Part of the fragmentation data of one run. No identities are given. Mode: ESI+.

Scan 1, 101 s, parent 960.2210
339.184(57) 340.185(10) 341.197(33) 342.198(5) 343.211(3)
357.196(13) 358.194(3) 644.011(100) 645.014(12)

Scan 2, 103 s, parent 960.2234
226.938(5) 339.180(81) 340.192(11) 341.199(25) 342.204(9)
343.206(7) 357.193(16) 622.023(9) 644.010(100) 645.015(20)

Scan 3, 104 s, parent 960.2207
339.182(68) 340.184(18) 341.198(25) 342.203(6) 343.189(4)
343.219(5) 345.227(5) 357.197(12) 644.012(100) 645.013(17)
770.670(4)

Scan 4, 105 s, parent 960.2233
337.162(4) 339.184(60) 340.190(15) 341.199(36) 342.195(4)
357.197(10) 622.020(4) 644.014(100) 645.011(19) 726.795(7)

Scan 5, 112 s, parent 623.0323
289.932(5) 331.944(11) 351.952(8) 393.962(16) 413.970(14)
415.966(13) 455.981(16) 457.979(5) 475.989(17) 477.985(33)
540.004(85) 541.007(9) 558.016(27) 623.031(100)

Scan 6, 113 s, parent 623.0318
289.931(5) 331.944(10) 351.949(8) 393.963(17) 413.970(13)
415.965(11) 455.983(16) 457.978(5) 475.988(19) 477.985(31)
540.003(80) 541.005(9) 558.016(27) 623.032(100)

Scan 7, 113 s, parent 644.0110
446.849(5) 602.021(27) 644.014(100)

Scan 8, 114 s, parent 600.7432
150.067(20) 308.123(19) 542.748(18) 551.759(100) 552.260(78)
552.765(37) 553.258(10) 554.768(39) 555.269(15) 560.762(31)
561.264(25) 561.759(10) 563.772(29) 591.734(14)

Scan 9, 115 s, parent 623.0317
289.931(5) 331.943(9) 351.950(6) 393.964(18) 413.969(11)
415.966(13) 455.982(17) 457.980(5) 475.990(17) 477.985(32)
540.004(85) 541.007(10) 558.015(30) 623.031(100)

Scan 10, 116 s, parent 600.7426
188.108(10) 308.117(9) 542.753(8) 543.773(11) 551.757(100)
552.258(42) 552.765(20) 554.762(37) 555.272(21) 560.768(30)
561.268(15) 563.767(13) 564.273(8) 592.241(10)

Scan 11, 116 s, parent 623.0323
289.930(7) 331.943(9) 351.950(7) 393.964(19) 413.971(15)
415.964(11) 455.984(16) 457.979(6) 475.990(18) 477.986(29)
540.004(82) 541.006(8) 558.014(29) 623.032(100)

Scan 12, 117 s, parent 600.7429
308.116(16) 542.749(13) 551.758(100) 552.261(78) 552.756(18)
553.263(12) 554.766(25) 555.278(14) 560.766(24) 561.261(12)
563.774(20) 564.269(14) 591.735(26) 592.234(14)

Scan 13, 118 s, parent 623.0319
289.931(5) 331.943(9) 351.951(7) 393.964(17) 413.970(10)
415.965(10) 455.983(16) 457.980(5) 475.990(17) 477.986(29)
540.004(80) 541.007(9) 558.015(26) 623.032(100)

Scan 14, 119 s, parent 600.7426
308.116(10) 529.744(8) 542.751(15) 551.758(100) 552.260(60)
552.767(20) 553.753(8) 554.770(34) 555.268(19) 560.763(21)
561.264(17) 563.773(17) 564.276(10) 591.736(12)

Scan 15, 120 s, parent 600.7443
150.069(17) 308.116(16) 530.245(12) 543.777(14) 551.761(100)
552.263(78) 552.761(39) 554.768(36) 555.271(26) 560.767(26)
561.267(18) 563.777(27) 564.278(13) 591.739(13)

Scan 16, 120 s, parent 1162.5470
129.077(4) 150.070(7) 243.101(6) 244.098(4) 420.186(28)
421.196(8) 644.012(3) 1064.574(100) 1065.575(62) 1066.577(21)
1067.586(6) 1082.584(13) 1083.586(5)

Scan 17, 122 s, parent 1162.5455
150.069(8) 243.097(7) 408.776(3) 420.187(43) 421.186(13)
645.379(5) 1064.580(100) 1065.577(56) 1066.596(15) 1067.575(5)
1082.607(5) 1083.597(4)

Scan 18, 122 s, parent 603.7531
150.069(12) 188.110(10) 308.114(16) 529.743(18) 543.244(10)
551.756(100) 552.260(77) 552.760(30) 554.765(56) 555.270(35)
555.781(10) 560.764(20) 563.776(31) 564.276(11)

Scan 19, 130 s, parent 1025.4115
181.114(23) 209.112(62) 227.987(19) 259.115(19) 268.114(18)
407.189(16) 425.195(48) 464.112(100) 465.115(22) 466.111(93)
467.113(26) 1005.402(37) 1006.398(19) 1007.401(27)

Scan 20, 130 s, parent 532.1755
227.986(29) 229.985(52) 275.093(17) 331.139(23) 352.048(41)
354.044(22) 449.136(17) 487.157(24) 509.160(19) 510.162(22)
522.171(23) 522.669(16) 523.166(19) 532.177(100)

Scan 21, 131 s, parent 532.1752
227.985(39) 229.984(46) 345.139(12) 352.044(24) 354.045(28)
354.138(9) 393.098(11) 479.139(10) 487.152(16) 509.165(11)
522.172(10) 523.170(13) 523.671(14) 532.174(100)

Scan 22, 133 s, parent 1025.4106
181.113(21) 209.111(58) 227.986(17) 229.985(14) 268.114(28)
425.196(35) 464.113(100) 465.114(27) 466.111(83) 467.117(21)
549.147(17) 1005.399(27) 1006.398(18) 1007.400(35)

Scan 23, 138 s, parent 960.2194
90.946(5) 209.113(9) 339.183(42) 340.188(11) 341.197(39)
342.207(6) 357.193(7) 358.194(5) 409.208(5) 466.114(5)
644.011(100) 645.020(5) 703.754(5)

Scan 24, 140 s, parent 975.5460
181.114(11) 209.111(18) 324.145(32) 342.157(33) 357.194(13)
386.200(100) 387.205(15) 436.183(23) 455.244(49) 644.014(13)
800.461(24) 801.465(13) 957.533(32) 958.544(17)

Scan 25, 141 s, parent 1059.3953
215.101(37) 227.987(28) 229.984(24) 243.098(81) 244.100(19)
259.114(21) 268.115(26) 425.198(48) 498.099(100) 499.101(28)
500.096(99) 501.100(26) 1039.387(26) 1041.382(31)

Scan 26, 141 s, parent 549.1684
227.986(43) 229.983(49) 362.129(9) 371.136(15) 386.028(24)
388.030(18) 449.140(9) 487.155(13) 526.155(10) 527.151(11)
539.159(9) 540.158(12) 540.662(8) 549.169(100)

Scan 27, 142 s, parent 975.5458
166.066(17) 209.109(18) 243.098(46) 311.149(14) 324.147(22)
342.156(20) 386.198(35) 387.204(13) 409.198(21) 436.182(100)
437.182(22) 455.243(28) 957.534(15) 961.471(32)

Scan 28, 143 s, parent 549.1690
227.986(55) 229.984(50) 326.117(9) 348.128(13) 362.128(10)
371.133(20) 386.032(21) 388.028(28) 487.155(16) 526.155(10)
527.155(10) 539.164(12) 540.164(20) 549.167(100)

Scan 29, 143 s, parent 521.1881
130.061(90) 158.060(64) 167.059(19) 170.076(100) 215.100(31)
224.088(24) 227.986(63) 229.983(66) 259.115(25) 268.116(67)
298.144(21) 369.682(23) 407.183(24) 425.193(17)

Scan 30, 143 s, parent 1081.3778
548.171(4) 549.167(4) 549.666(5) 1037.357(2) 1063.382(3)
1079.380(72) 1081.377(100)

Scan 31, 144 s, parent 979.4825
166.065(27) 187.101(8) 215.101(14) 243.098(38) 244.102(7)
268.116(15) 409.203(17) 436.181(100) 437.184(36) 438.187(8)
519.226(12) 820.389(10) 961.479(34) 962.482(12)

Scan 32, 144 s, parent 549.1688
227.986(55) 229.984(48) 288.099(10) 348.128(14) 362.128(13)
371.134(13) 386.031(24) 388.031(23) 449.144(11) 487.158(13)
526.159(10) 539.660(9) 540.162(15) 549.168(100)

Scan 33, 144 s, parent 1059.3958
215.101(37) 227.985(22) 229.984(18) 243.098(72) 259.115(18)
268.116(25) 425.197(42) 498.099(100) 499.101(22) 500.098(90)
501.098(19) 1039.383(25) 1040.385(16) 1041.385(32)

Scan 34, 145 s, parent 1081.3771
1079.380(85) 1081.378(100)

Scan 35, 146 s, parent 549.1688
130.062(12) 227.986(61) 229.983(73) 266.085(10) 348.130(16)
362.130(14) 371.133(25) 386.030(22) 388.030(29) 449.143(15)
487.156(12) 539.160(22) 540.165(22) 549.168(100)

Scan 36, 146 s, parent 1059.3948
215.100(49) 227.985(26) 229.984(27) 243.098(80) 259.113(18)
268.114(25) 326.138(18) 425.198(58) 498.097(100) 499.104(35)
500.097(80) 501.096(25) 1039.384(26) 1041.386(26)

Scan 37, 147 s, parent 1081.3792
226.930(6) 250.107(5) 644.014(5) 1061.368(11) 1065.367(5)
1079.387(74) 1081.378(100)

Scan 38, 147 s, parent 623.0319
289.930(6) 331.944(11) 351.951(8) 393.963(20) 413.971(12)
415.967(12) 455.983(17) 457.978(6) 475.990(19) 477.986(33)
540.004(87) 541.007(9) 558.015(29) 623.032(100)

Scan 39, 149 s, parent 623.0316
289.932(6) 331.943(10) 351.950(6) 393.964(20) 413.969(13)
415.966(12) 455.982(17) 457.979(5) 475.990(21) 477.985(34)
540.004(90) 541.006(10) 558.014(27) 623.032(100)

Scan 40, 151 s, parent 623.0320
289.930(5) 331.944(10) 351.950(7) 393.962(20) 413.970(12)
415.966(11) 455.982(16) 457.979(5) 475.988(19) 477.984(32)
540.004(84) 541.008(9) 558.015(29) 623.032(100)

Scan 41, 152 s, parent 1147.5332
150.068(22) 216.105(5) 382.189(40) 383.190(11) 400.201(30)
401.207(9) 420.184(100) 421.188(25) 422.190(6) 513.288(79)
514.290(21) 807.461(7) 1049.573(11) 1050.560(6)

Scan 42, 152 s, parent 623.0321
289.930(6) 331.943(10) 351.950(6) 393.963(21) 413.970(13)
415.965(12) 455.982(17) 457.978(5) 475.989(20) 477.986(34)
540.004(90) 541.005(9) 558.015(26) 623.031(100)

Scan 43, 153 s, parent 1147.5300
150.068(23) 216.106(6) 243.097(6) 295.154(7) 382.189(40)
383.195(10) 400.201(24) 420.185(100) 421.191(27) 422.193(6)
513.291(64) 514.292(16) 807.458(6) 1049.581(5)

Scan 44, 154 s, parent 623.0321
289.931(6) 331.944(10) 351.951(7) 393.963(19) 413.971(15)
415.966(13) 455.982(17) 457.979(6) 475.989(18) 477.986(34)
540.004(89) 541.007(10) 558.015(30) 623.032(100)

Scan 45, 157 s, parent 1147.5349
150.069(31) 158.938(8) 188.107(7) 295.155(7) 382.191(37)
400.205(16) 420.186(100) 421.190(36) 513.289(58) 514.286(22)
645.034(6) 807.463(5) 1049.563(12) 1050.547(6)

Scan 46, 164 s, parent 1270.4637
500.104(5) 513.293(4) 1170.495(41) 1171.493(28) 1172.496(49)
1173.502(23) 1174.464(4) 1174.514(6) 1188.499(100) 1189.508(52)
1190.501(87) 1191.505(49) 1192.495(15) 1193.504(5)

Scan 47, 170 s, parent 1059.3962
215.100(29) 227.986(20) 229.982(26) 241.104(16) 243.097(90)
268.115(27) 425.199(29) 498.098(99) 499.102(32) 500.099(100)
501.101(28) 1039.385(23) 1041.384(33) 1042.389(15)

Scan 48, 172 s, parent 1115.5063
150.069(14) 243.098(33) 368.175(55) 386.183(49) 420.185(100)
421.190(18) 499.271(88) 500.276(22) 733.390(21) 834.445(30)
835.443(17) 1035.546(61) 1036.554(30) 1037.549(14)

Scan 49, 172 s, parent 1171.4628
90.948(3) 622.034(3) 957.602(2) 1044.468(3) 1047.476(4)
1057.547(2) 1075.538(5) 1088.504(2) 1089.545(8) 1090.565(3)
1091.527(2) 1167.448(3) 1169.456(4) 1171.465(100)

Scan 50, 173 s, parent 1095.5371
209.111(23) 382.190(82) 383.193(14) 386.200(90) 387.204(25)
400.200(41) 499.288(11) 513.289(100) 514.293(27) 699.411(24)
800.460(16) 1015.578(61) 1016.582(38) 1017.587(13)

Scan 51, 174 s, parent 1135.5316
1037.561(49) 1038.563(29) 1039.567(11) 1055.573(100) 1056.574(57)
1057.578(21) 1058.578(5)

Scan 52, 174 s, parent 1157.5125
1033.533(4) 1039.540(5) 1057.545(5) 1058.549(4) 1059.555(4)
1077.557(5) 1078.554(4) 1113.484(4) 1151.501(7) 1152.494(5)
1153.500(24) 1154.502(22) 1155.505(11) 1157.514(100)

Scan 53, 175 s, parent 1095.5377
150.067(13) 209.111(29) 382.189(88) 383.192(12) 386.200(100)
387.203(27) 400.201(45) 513.289(98) 514.294(28) 699.414(20)
800.462(12) 1015.579(51) 1016.582(30) 1017.584(12)

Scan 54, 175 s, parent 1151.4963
243.099(1) 400.203(1) 420.187(3) 1009.504(1) 1027.499(3)
1028.516(3) 1037.577(1) 1055.572(2) 1056.590(2) 1057.548(2)
1059.352(1) 1072.549(2) 1075.546(3) 1151.493(100)

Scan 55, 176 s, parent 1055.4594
181.111(22) 209.110(50) 227.987(26) 268.114(22) 324.146(81)
326.154(26) 342.156(85) 409.202(61) 455.246(100) 464.113(93)
466.112(75) 498.104(23) 880.373(21) 1052.361(28)

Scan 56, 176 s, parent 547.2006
188.109(47) 227.985(100) 229.983(77) 289.109(25) 363.134(21)
372.143(18) 386.030(50) 388.030(32) 489.173(44) 540.172(67)
540.674(37) 541.173(30) 541.668(21) 547.200(46)

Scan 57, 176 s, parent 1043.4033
243.102(28) 243.116(34) 268.115(52) 326.150(18) 386.033(14)
391.191(18) 409.201(100) 410.204(21) 427.213(12) 498.096(25)
500.098(26) 669.327(16) 924.317(11) 926.320(14)

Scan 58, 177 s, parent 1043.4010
215.102(14) 225.107(14) 243.116(39) 268.116(47) 326.157(26)
388.028(12) 391.191(21) 409.201(100) 410.206(22) 498.097(31)
500.095(26) 669.326(14) 924.321(12) 926.317(16)

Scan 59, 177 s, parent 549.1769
188.109(53) 227.985(100) 229.984(85) 289.108(26) 363.137(25)
386.030(42) 388.029(42) 489.176(48) 540.172(73) 540.671(52)
541.169(61) 541.668(36) 542.172(21) 549.176(59)

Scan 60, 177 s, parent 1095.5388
209.110(30) 382.189(77) 383.193(24) 386.199(89) 387.208(23)
400.202(49) 495.282(17) 499.283(15) 513.287(100) 514.295(27)
699.413(20) 700.411(15) 1015.581(44) 1016.571(36)

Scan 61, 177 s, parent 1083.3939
243.095(9) 268.117(14) 287.147(14) 370.195(9) 453.227(15)
498.100(16) 581.138(9) 964.301(9) 1063.381(31) 1064.391(10)
1065.395(18) 1067.383(9) 1081.395(85) 1083.392(100)

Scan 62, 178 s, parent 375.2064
173.111(6) 276.875(4) 373.133(4) 373.191(6) 375.206(100)

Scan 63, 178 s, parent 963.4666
181.114(25) 184.033(17) 209.111(50) 243.118(10) 268.116(19)
409.201(31) 420.162(100) 421.165(28) 422.160(31) 503.203(10)
804.372(8) 945.453(27) 946.459(17) 947.452(11)

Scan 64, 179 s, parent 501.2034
184.032(66) 186.030(21) 267.092(11) 289.106(14) 308.093(48)
309.098(14) 323.140(16) 346.142(20) 421.143(12) 477.172(13)
479.191(15) 492.198(21) 493.197(14) 501.203(100)

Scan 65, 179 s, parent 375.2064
130.978(7) 161.076(8) 209.033(6) 270.958(8) 296.898(5)
330.917(6) 375.205(100)

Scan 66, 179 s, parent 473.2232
114.063(33) 136.088(100) 142.062(62) 153.116(18) 184.032(98)
186.027(32) 264.157(21) 268.115(78) 280.157(18) 331.112(16)
339.702(26) 340.207(17) 353.702(33) 391.189(32)

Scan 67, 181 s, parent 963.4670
181.113(19) 184.031(19) 186.030(13) 209.110(41) 268.116(16)
339.183(26) 375.208(26) 391.187(14) 409.201(25) 420.161(100)
421.169(21) 422.158(35) 644.011(15) 945.454(20)

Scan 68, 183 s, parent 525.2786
150.069(30) 170.077(20) 179.063(13) 184.033(22) 186.030(12)
188.109(100) 215.102(15) 227.987(19) 229.983(26) 342.080(17)
344.078(12) 419.095(17) 523.180(34) 523.678(15)

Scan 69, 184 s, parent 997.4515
184.033(18) 215.100(26) 243.098(58) 268.116(18) 329.116(9)
391.190(8) 409.201(29) 454.148(100) 455.150(29) 456.146(32)
537.187(10) 979.440(25) 980.444(15) 981.439(12)

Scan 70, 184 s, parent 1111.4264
1107.411(33) 1108.415(40) 1109.412(100) 1111.419(27)

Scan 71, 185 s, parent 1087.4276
186.094(17) 215.101(40) 227.985(24) 229.984(20) 243.098(85)
268.116(36) 287.148(19) 453.229(43) 498.099(100) 499.103(30)
500.097(94) 501.100(26) 1067.417(26) 1069.417(32)

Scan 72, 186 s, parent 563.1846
150.069(9) 188.109(19) 227.985(42) 229.983(42) 362.147(9)
376.144(14) 385.150(14) 386.029(20) 388.031(19) 487.159(12)
541.169(10) 553.180(11) 554.179(15) 563.185(100)

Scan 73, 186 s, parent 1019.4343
167.061(8) 215.101(9) 243.117(22) 268.115(42) 298.141(7)
308.146(16) 326.141(10) 386.026(7) 391.190(16) 409.201(39)
498.102(21) 500.097(7) 581.134(9) 1019.432(100)

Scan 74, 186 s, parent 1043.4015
215.101(34) 227.986(19) 229.984(17) 243.098(74) 268.115(26)
409.201(50) 498.099(100) 499.102(26) 500.097(93) 501.100(26)
1023.390(31) 1024.393(18) 1025.390(36) 1026.392(19)

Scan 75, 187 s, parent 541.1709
227.985(55) 229.984(56) 280.100(10) 340.132(15) 354.130(15)
363.136(18) 386.030(26) 388.029(27) 477.173(10) 515.189(14)
519.157(11) 531.167(16) 532.165(20) 541.171(100)

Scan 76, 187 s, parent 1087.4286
215.101(30) 243.099(81) 268.115(35) 287.147(23) 453.230(31)
498.099(100) 499.101(36) 500.098(87) 501.099(27) 541.172(32)
563.186(33) 563.684(25) 1067.408(23) 1069.420(30)

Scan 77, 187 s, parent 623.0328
289.931(4) 331.944(8) 351.950(6) 353.946(4) 393.964(19)
413.968(12) 415.966(10) 455.983(15) 475.990(18) 477.986(29)
540.004(79) 541.006(8) 558.016(26) 623.032(100)

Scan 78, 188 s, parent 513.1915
114.065(36) 142.063(58) 167.060(21) 170.076(100) 215.101(32)
224.087(19) 227.985(72) 229.984(79) 243.099(18) 268.116(72)
298.144(21) 370.695(21) 391.190(23) 409.202(18)

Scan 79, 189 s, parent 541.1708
227.986(57) 229.984(58) 280.099(10) 340.132(18) 354.130(15)
363.135(17) 386.031(29) 388.029(29) 477.174(11) 515.189(13)
531.166(14) 532.165(17) 532.665(11) 541.171(100)

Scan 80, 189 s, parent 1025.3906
187.103(15) 215.101(54) 227.985(26) 229.984(24) 243.098(100)
244.101(18) 268.115(25) 326.141(14) 391.190(15) 409.201(41)
498.099(79) 499.101(20) 500.097(83) 501.101(21)

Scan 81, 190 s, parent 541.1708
227.985(73) 229.984(58) 280.100(16) 318.118(14) 340.130(18)
354.130(24) 363.135(23) 386.032(25) 388.030(32) 477.173(16)
515.189(17) 531.163(14) 532.166(19) 541.170(100)

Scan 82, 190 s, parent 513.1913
114.065(49) 142.062(56) 167.061(23) 170.075(100) 215.101(30)
224.084(19) 227.985(72) 229.983(71) 243.098(17) 268.115(72)
298.142(30) 370.696(21) 391.188(26) 409.201(18)

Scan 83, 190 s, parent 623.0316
289.931(5) 331.944(10) 351.949(6) 393.963(15) 413.971(10)
415.965(9) 455.983(13) 457.978(4) 475.988(16) 477.985(32)
540.003(80) 541.005(10) 558.014(27) 623.031(100)

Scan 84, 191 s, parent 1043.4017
215.101(46) 227.985(27) 229.984(26) 243.098(100) 244.101(15)
268.115(28) 391.190(16) 409.201(46) 498.099(99) 499.102(27)
500.097(100) 501.100(26) 1023.389(22) 1025.390(26)

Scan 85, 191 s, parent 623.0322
269.923(4) 289.931(6) 331.944(8) 351.951(5) 393.964(17)
413.971(10) 415.965(9) 455.983(14) 475.990(16) 477.985(29)
540.004(81) 541.006(10) 558.015(27) 623.032(100)

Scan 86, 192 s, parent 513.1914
114.064(33) 142.062(48) 167.061(20) 170.075(100) 171.079(15)
215.101(25) 227.986(62) 229.984(71) 243.116(17) 250.103(18)
268.116(66) 298.145(21) 370.693(24) 409.200(18)

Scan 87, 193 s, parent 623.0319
289.930(6) 331.943(9) 351.952(6) 353.946(5) 393.962(20)
413.970(12) 415.967(10) 455.982(17) 475.989(19) 477.985(34)
540.004(84) 541.007(9) 558.015(29) 623.032(100)

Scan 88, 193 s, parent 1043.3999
215.100(34) 227.985(22) 229.984(18) 243.098(85) 268.116(30)
391.190(14) 409.202(41) 498.098(100) 499.102(28) 500.097(99)
501.100(24) 1023.391(26) 1025.389(24) 1026.390(15)

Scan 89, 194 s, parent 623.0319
289.931(5) 331.944(9) 351.951(6) 393.964(19) 413.971(10)
415.965(10) 455.983(15) 475.990(17) 477.985(29) 540.005(80)
541.006(10) 558.016(28) 559.017(4) 623.031(100)

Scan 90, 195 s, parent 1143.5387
150.068(13) 243.097(24) 382.190(100) 383.192(19) 400.200(43)
401.207(13) 420.185(74) 421.189(25) 513.291(76) 514.291(18)
533.277(13) 747.408(25) 1063.577(37) 1064.591(26)

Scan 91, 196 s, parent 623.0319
289.931(5) 331.943(9) 351.952(6) 393.963(18) 413.971(10)
415.966(11) 455.983(15) 457.978(4) 475.990(18) 477.985(33)
540.004(83) 541.007(10) 558.015(27) 623.031(100)

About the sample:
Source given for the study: Rivulariaceae
Mass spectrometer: maXis
This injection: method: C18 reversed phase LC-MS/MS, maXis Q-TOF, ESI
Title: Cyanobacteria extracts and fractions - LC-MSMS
